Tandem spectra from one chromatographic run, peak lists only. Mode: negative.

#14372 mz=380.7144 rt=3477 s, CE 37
126.9049 100
380.7147 12

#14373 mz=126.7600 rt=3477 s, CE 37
126.9051 100
127.0496 1

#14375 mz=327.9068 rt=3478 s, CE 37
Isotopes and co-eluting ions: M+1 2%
126.9051 100

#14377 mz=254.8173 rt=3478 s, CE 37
126.9052 100
254.8175 8

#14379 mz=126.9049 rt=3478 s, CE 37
126.9051 100

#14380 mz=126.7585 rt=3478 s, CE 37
126.9051 100

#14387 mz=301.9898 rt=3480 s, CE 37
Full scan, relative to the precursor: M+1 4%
126.9052 100
102.0560 3

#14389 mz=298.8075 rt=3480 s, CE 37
126.9052 100
114.2660 20
51.6596 18
70.1405 18
127.5047 18
79.7806 18
180.4229 17
105.2856 17
95.2890 15

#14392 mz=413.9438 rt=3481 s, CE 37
126.9050 100
72.4107 6
361.9036 4
73.5084 4
204.6152 3
117.5956 3
124.5848 3

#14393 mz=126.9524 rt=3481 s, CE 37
126.9051 100
127.0490 1

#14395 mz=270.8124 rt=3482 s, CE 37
126.9051 100

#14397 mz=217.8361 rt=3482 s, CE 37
217.8359 100
126.9053 45
95.4611 4
52.6788 4
68.5924 3
95.5755 3
62.3012 3

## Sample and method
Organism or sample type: Mus musculus
MS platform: Thermo Q Exactive Plus Orbitrap
Preparation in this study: Hepatocytes extracted on dry ice with 80:20 methanol:water, dried, reconstituted in acetonitrile:methanol:water; mixed mode HILICpak VT50 2D column, Q Exactive Plus, negative ESI, full MS 65-975 m/z.
Treatment: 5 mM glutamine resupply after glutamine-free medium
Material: primary hepatocytes
Genotype: wild type
Time: 60 min after glutamine
Run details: chromatography: Other; HILICpak VT50 2D column (150 mm x 2.0 mm, 5 µm particle size, Shodex, Japan)
Study: GLS2KO vs WT mouse hepatocytes
Accession: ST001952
